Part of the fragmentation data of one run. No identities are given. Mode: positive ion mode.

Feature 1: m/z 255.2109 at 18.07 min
199.2055   999
237.2848   609
185.2066   286
145.1378   246
171.1663   204
213.1899   199
195.1753   166
157.1379   122
131.0676   91
123.1532   87
137.1744   71
200.0811   59
133.1349   54
143.0722   48
193.2240   41
111.1419   38
196.1516   34
107.1121   24
181.1872   21

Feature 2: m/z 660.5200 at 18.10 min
133.0858   999
184.0731   637
134.0892   308
177.1119   301
178.1152   131
90.0630   128
135.0899   93
117.0910   81
643.4869   51
221.1377   50
131.0702   50
461.2851   49
460.2820   40
222.1412   36
179.1164   35
113.1325   34
91.0638   31
183.2107   29
175.0958   28
99.1167   26
111.1170   23
97.1010   22

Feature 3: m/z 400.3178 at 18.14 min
271.3035   999
185.1740   276
138.0900   203
171.1481   199
341.3508   186
124.1447   161
382.3655   149
355.3763   68
187.1460   68
383.3069   61
296.3558   46
370.3474   46
300.2787   38
337.4196   36
179.2326   29
299.2607   25
161.1702   25
364.4071   24
139.0737   22
172.0915   22
256.2892   22
214.2485   21

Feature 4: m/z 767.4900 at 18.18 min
767.4919   999
133.0860   684
291.2321   442
247.2057   350
117.0911   293
90.0187   257
616.4409   190
528.3903   188
131.0703   176
147.0804   168
161.0960   160
177.1120   155
175.1117   152
219.1376   142
310.2229   141
121.0649   135
103.0755   128
440.3374   125
161.1172   119
205.1220   111
175.0967   97
165.0910   94
484.3631   92
263.1640   88
147.1017   87
184.0734   84
249.1487   82
116.0833   79

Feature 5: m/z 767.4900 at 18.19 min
750.6183   999
616.5477   674
528.4371   389
749.6505   353
676.5663   348
758.4708   332
296.2113   331
440.3772   319
484.4456   295
471.3588   269
340.2933   219
660.5800   159
384.3092   153
633.5046   150
310.2454   142
427.4164   137
572.5468   133
704.4672   131
619.4847   125
515.4219   124
559.5728   122
472.4896   120
632.5591   119
441.4364   116
588.5178   110
759.1274   94
647.6191   91
252.2792   89

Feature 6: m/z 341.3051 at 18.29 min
219.1617   999
323.2790   744
281.2857   328
285.3224   193
161.1055   139
135.0807   91
299.3226   91
295.2992   88
324.3763   87
151.0911   76
109.1445   76
257.2733   67
229.2129   58
187.2181   39
100.0967   37
81.1120   37
220.1888   36
265.3169   35
253.2532   35
185.1849   34
283.3300   33
163.1649   29
223.2012   28
297.3629   27
247.2448   25
242.2786   24
215.1739   22
201.1832   22

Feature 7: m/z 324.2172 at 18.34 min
307.2911   999
279.1430   549
306.3351   457
296.3694   72
265.2428   50
288.2398   43
253.2646   39
268.3008   33
289.2780   30
282.0983   30
266.2395   27
198.1779   25
226.2633   24
193.1243   22
264.2801   21

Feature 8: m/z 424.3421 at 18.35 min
406.4373   999
407.4249   401
365.3493   232
263.3246   134
245.2997   113
221.2515   73
366.3598   40
322.3149   33
379.3521   32
364.3537   26
388.4037   24
270.3023   22
179.1340   21

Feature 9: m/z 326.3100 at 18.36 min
326.3055   999
298.3105   542
284.2948   135
97.1014   12

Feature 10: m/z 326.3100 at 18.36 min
309.3486   999
308.3811   623
291.3242   246
183.1732   213
270.2937   51
299.3148   46
290.3645   21

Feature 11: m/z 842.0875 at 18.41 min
468.1375   999
825.1068   537
340.0638   280
824.0314   56
486.1313   20

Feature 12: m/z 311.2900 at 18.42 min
151.1255   999
275.2988   851
293.2780   501
109.0905   496
165.1610   462
123.0990   336
191.2033   287
233.2655   271
179.1714   260
137.1309   241
95.0976   238
125.1343   153
127.1116   153
205.1996   149
149.1045   133
97.1205   122
249.2680   120
111.1315   111
169.1258   102
193.1714   95
251.2368   89
81.0782   87
163.1469   84
177.1560   82
267.2657   64
167.1557   54
139.0688   43
168.1666   42

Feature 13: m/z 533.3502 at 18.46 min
146.9819   999
515.3245   753
221.0703   336
104.1074   302
508.2490   252
504.6143   238
426.2395   210
233.2169   193
266.2023   189

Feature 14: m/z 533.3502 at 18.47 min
515.5028   999
475.4483   252
516.5714   179
525.2235   172
477.3405   141
409.3972   120
473.4704   117
413.3940   83
497.7142   80
407.4582   62
488.4771   59
459.3673   48
490.7056   47
395.4808   46
527.3296   41
485.3018   38
255.1721   38
221.2025   38
487.7510   37
489.4467   36
504.9523   36
471.7451   34
457.4142   32
312.2876   31
458.4892   24
146.9594   23
511.4106   22
469.4959   22

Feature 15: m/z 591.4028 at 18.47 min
133.0858   999
292.2349   430
291.2321   341
121.0653   287
247.2050   238
134.0896   207
248.2084   171
147.0800   165
165.0905   156
184.0727   154
177.1111   151
532.2556   125
90.0635   107
146.9802   90
131.0713   85
166.0942   84
209.1151   84
105.9129   70
268.7756   66
494.8221   66
448.7548   62
106.9510   58
204.8997   57
341.8009   55
257.0280   53
169.0113   53

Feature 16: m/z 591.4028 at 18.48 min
574.4877   999
533.4321   625
582.6091   403
573.5176   112
532.4740   50
489.4500   27
556.4109   25
519.4290   25
291.1289   23
504.5417   23
583.5418   22

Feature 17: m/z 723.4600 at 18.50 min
723.4651   999
133.0860   857
291.2320   508
247.2055   414
117.0911   301
184.0731   244
90.0187   225
219.1378   207
572.4148   198
177.1121   188
131.0703   186
147.0804   181
121.0649   180
175.1116   178
161.0960   173
484.3633   168
205.1221   162
103.0755   134
165.0911   133
161.1173   129
263.1644   114
249.1484   106
310.2221   101
175.0970   97
147.1016   90
233.1537   89
292.2349   87
191.1069   85

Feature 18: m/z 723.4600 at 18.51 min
705.5728   999
706.6260   800
714.3687   422
572.5146   396
296.1997   269
484.4835   228
632.5865   203
440.4305   197
340.3131   182
471.4053   175
515.5090   140
427.3672   119
589.5007   117
428.3726   110
528.4592   100
310.2477   99
715.1720   98
559.4180   98
660.4879   95
441.4142   85
616.5574   83
384.3680   78
575.4817   77
239.2034   71
252.1757   67
396.3457   63
544.5702   63
588.5836   62

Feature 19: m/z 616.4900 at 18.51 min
133.0860   999
134.0894   342
177.1121   298
178.1156   176
90.0632   143
135.0901   116
557.1624   86
599.4628   82
417.2595   80
117.0913   73
416.2580   66
179.1169   57
221.1384   50
513.1890   47
131.0704   46
91.0640   40
222.1414   37
99.1171   37
558.1680   34
111.1171   30
113.1326   30
184.0734   30
183.2103   28
317.2946   25
262.0807   25
372.2310   25
114.1358   24
184.2136   24

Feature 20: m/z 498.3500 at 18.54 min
184.0734   999
104.1072   591
185.0770   397
186.0776   310
498.3460   307
105.1104   184
480.3354   142
315.2800   29
106.1107   23

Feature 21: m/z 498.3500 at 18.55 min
480.4536   999
184.0933   207
479.4538   201
185.0885   90
104.1150   67
186.1108   55
478.4770   43
105.1178   28

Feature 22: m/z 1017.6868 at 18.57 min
522.4796   999
496.4734   995
625.5948   439
478.4552   152
504.4767   117
510.4983   90
536.4825   75
679.5082   70
521.5829   35
523.1046   32
958.8257   28
624.9329   27
497.4917   21

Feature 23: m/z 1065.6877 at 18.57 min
184.0733   999
104.1072   688
496.3396   453
570.3550   438
552.3445   87
478.3290   86
258.1101   30
124.9999   21

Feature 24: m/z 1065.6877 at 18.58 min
570.4816   999
496.4416   704
673.6000   326
599.5759   290
552.4813   138
478.4364   111
584.5038   71
510.4555   50
569.6240   28
1047.9199   22
1006.8898   22

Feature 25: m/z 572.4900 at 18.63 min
572.4889   999
184.0734   145
460.3638   121
557.4652   56
104.1072   55
185.0771   35
133.0860   31
418.3659   20
186.0778   19
105.1105   17
364.2819   15
500.4447   12
134.0894   10
306.2403   10
554.3500   8
90.0632   6
516.4251   6

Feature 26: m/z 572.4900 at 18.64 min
555.5676   999
554.5563   738
557.6067   540
460.4575   427
558.6019   152
184.0898   77
500.5724   75
461.4548   72
553.7050   67
418.4643   49
373.3487   27

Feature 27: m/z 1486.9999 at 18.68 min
496.3390   999
184.0732   453
104.1070   391
1287.1810   176
1298.8588   107
478.3307   90
1295.7693   65
1407.0364   65
1285.8785   63
432.1721   61
1162.8682   55
1318.3337   55
583.4067   49
813.0473   49
441.6777   48
716.5372   47
1297.3646   46
554.7611   46
502.1852   46
300.3272   45
752.3440   43
358.8991   43
456.6882   42
106.9376   40

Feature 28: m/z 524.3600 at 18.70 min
184.0733   999
185.0770   261
186.0776   187
104.1072   58
524.3616   42
506.3503   28
496.3390   26

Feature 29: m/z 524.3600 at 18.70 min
506.5142   999
184.1253   718
185.1361   299
186.1330   216
505.5240   64
478.4848   40
504.4706   33
516.0323   32
496.5207   29
507.5168   25

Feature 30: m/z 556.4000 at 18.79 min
133.0858   999
184.0728   720
104.1071   560
445.3395   285
177.1123   246
415.2802   246
497.2535   134
197.1492   125
192.9727   116
185.0745   113
387.2991   108
400.3370   105
93.0690   100
121.0672   100
91.1093   84
190.0630   83

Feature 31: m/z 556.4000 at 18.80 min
498.4636   999
539.4894   267
497.4781   252
415.3722   182
538.4935   149
371.2708   130
418.4552   71
445.4771   49
547.7393   25
496.5572   25

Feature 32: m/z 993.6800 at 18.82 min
184.0733   999
104.1072   750
497.3431   689
496.3397   454
498.3459   447
185.0769   185
105.1105   147
479.3326   116
478.3289   73
480.3355   71
186.0776   64
258.1104   22

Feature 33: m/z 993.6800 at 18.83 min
497.4585   999
496.4724   748
498.4564   642
600.5578   392
601.5570   349
599.6072   181
479.4680   151
478.4750   128
480.4503   104
511.4661   73
512.5228   44
510.5521   44

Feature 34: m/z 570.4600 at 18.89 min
133.0860   999
184.0733   552
177.1120   340
104.1071   324
371.2281   233
553.4299   107
221.1381   80
552.3444   59
117.0911   56
327.2016   51
283.1749   47
183.2107   43
315.2897   41
113.1325   35
271.2630   33
111.1169   31
131.0704   29
127.1483   26
99.1171   25
239.1497   24

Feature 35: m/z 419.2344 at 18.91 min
363.2642   999
163.0590   77
125.0243   44
181.0453   39
295.3609   29

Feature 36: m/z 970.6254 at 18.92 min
953.7751   999
475.4978   599
682.3799   365
817.0839   323
899.2998   316
912.2340   309
952.8557   305
934.9222   280
837.5829   273
884.5265   255
618.5717   246
927.4501   235
650.7684   219
546.3866   218
801.6735   202
943.7816   189
788.5216   185
939.0807   183
877.6207   165
400.4881   153
574.2682   150
312.2296   149
756.0303   148
731.6056   141
711.5618   139
617.4114   135
518.5308   130
316.3936   130

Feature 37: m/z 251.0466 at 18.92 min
233.2433   999
195.1256   203
123.1345   150
151.1644   120
149.1824   112
113.1492   109
153.1948   99
165.2127   90
95.1023   83
215.2190   81
152.0752   61
125.1602   52
203.1883   25
139.1803   24
77.0837   24
207.2211   21

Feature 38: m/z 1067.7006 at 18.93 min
572.4617   999
496.4103   768
675.5325   416
478.4180   141
554.4619   109
586.4608   73
510.4222   66
679.4698   52
571.6892   45
497.4006   21

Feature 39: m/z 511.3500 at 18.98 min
493.4657   999
452.3896   755
198.1296   286
184.1391   194
502.7014   165
466.5381   156
314.2401   130
468.4095   100
199.1203   94
494.4274   80
328.3437   69
329.2379   67
185.1235   62
467.4456   53
258.1776   42
453.3705   41
465.5323   34
505.8631   26
178.8425   24
133.1573   23
383.3604   21
422.4663   20

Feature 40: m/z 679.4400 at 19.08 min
679.4384   999
133.0859   456
184.0732   308
291.2320   209
528.3895   193
177.1119   133
247.2054   130
205.1219   124
117.0910   111
496.3388   103
440.3372   93
90.0187   92
131.0703   85
249.1488   84
292.2357   81
219.1378   80
161.0961   78
104.1070   75
121.0650   63
165.0908   59
175.0965   57
147.0802   53
103.0753   52
161.1171   52
147.1017   49
263.1642   47
310.2234   47
175.1116   46

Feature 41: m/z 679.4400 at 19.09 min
662.5536   999
670.6049   334
528.4730   304
296.2045   209
661.5794   200
440.3849   167
471.4088   127
515.4502   126
340.2427   115
588.4951   113
384.3036   112
427.4662   110
545.4844   92
616.4460   76
396.2982   72
572.5485   65
252.2016   65
531.4454   63
484.4582   62
496.4659   62
383.2339   61
310.3029   59
239.1463   56
283.1876   55
354.3185   54
292.2221   53
441.4849   47
207.9157   45

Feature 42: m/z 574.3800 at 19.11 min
184.0733   999
185.0770   312
186.0777   192
262.0507   123
558.4680   117
461.3677   113
185.0982   98
104.1072   76
556.3668   30
460.3625   29
462.3693   24

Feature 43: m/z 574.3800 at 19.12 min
556.5242   999
184.0954   919
555.5331   655
185.1262   295
186.1342   136
558.6188   99
461.5041   96
557.5577   79
559.5911   36
554.5311   32
262.1065   27

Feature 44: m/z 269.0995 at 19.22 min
233.2060   999
227.2249   351
111.1214   235
137.1602   201
127.0852   185
237.1822   171
165.2137   157
209.1905   154
149.1302   150
195.0938   118
157.1454   111
167.2187   108
140.1839   85
181.1331   84
183.1425   82
250.1049   64
185.1318   50
159.0584   45
115.1541   42
241.0625   38
153.1750   31
126.1160   29
225.0796   21

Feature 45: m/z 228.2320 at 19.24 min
211.2511   999
210.2451   663
213.0986   118
164.1970   81
200.7857   78
164.9432   61
152.1793   57
133.1608   56
166.1137   40
146.1632   25
178.0349   23
182.0372   23
140.0523   22
211.9693   21

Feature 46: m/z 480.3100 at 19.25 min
339.3662   999
462.4230   133
420.3654   130
421.3690   40
463.4081   25
419.3786   22

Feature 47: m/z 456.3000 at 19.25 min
315.2801   999
313.2741   299
314.2773   207
227.1272   73
121.0649   61
133.0862   51
165.0907   43
284.2836   37
184.0727   29
155.0101   27
95.0855   24
123.1168   24
283.2852   21
414.4822   21

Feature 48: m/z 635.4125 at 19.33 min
635.4138   999
133.0861   560
291.2322   201
484.3633   167
219.1381   161
177.1122   147
184.0734   136
205.1224   129
247.2056   128
175.1117   120
117.0912   108
161.0963   108
90.0188   104
131.0706   97
292.2354   96
263.1647   92
121.0649   87
249.1490   83
147.0807   80
165.0912   75
233.1535   75
193.1225   72
103.0757   71
161.1174   70
307.1908   69
487.2904   68
175.0969   66
261.1848   58

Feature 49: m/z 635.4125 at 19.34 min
618.5455   999
626.6907   320
484.4551   303
471.3972   196
296.2600   136
340.2859   123
441.4337   112
544.4841   92
427.4339   78
617.5296   78
559.5213   74
572.4341   73
396.3754   63
501.4180   59
239.1912   56
440.4258   56
528.4869   54
310.2989   54
252.1990   52
383.3590   51
529.4733   41
487.4337   37
292.2574   36
208.1424   32
312.2667   31
500.4832   30
515.4684   30
283.2912   27

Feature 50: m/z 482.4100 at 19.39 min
133.0861   999
283.1753   409
177.1121   269
341.2963   228
195.1227   81
239.1490   71
339.2896   54
313.2740   50
465.3786   47
340.2928   43
184.0733   28
151.0963   25
111.1171   23
183.2110   22
113.1325   22
99.1169   21
221.1382   21
117.0913   21

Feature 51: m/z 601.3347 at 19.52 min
583.5831   999
488.5800   378
584.6664   298
341.3850   259
592.6656   200
543.4915   127
416.4863   122
487.5292   119
527.4341   101
415.3741   98
582.6340   92
429.3864   89
519.4213   80
460.5453   70
447.5360   69
541.4548   63
540.5456   58
335.2291   57
388.4111   55
565.5756   55
557.3951   54
525.6663   54
507.4708   53
319.3623   51
348.6551   48
528.4740   48
569.4709   43
545.6069   42

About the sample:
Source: Mus musculus; MERS coronavirus
Mass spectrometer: LTQ Orbitrap Velos
Preparation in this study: MPLEx chloroform/methanol extraction of lung homogenate; lipid (organic) phase analysed by LC-MS/MS on an LTQ Orbitrap Velos, positive mode, HSS T3 column.
Sample: treatment: icMERS-CoV MA1 infection, 5x10^6 pfu; dose: 5x10^6 pfu; time: day 7; strain: C57BL/6J-hDPP4; material: lung; method: lipidomics LC-MS/MS positive mode, LTQ Orbitrap Velos, HSS T3
Title: Mouse lung lipidome response to an icMERS coronavirus MM001
Tags: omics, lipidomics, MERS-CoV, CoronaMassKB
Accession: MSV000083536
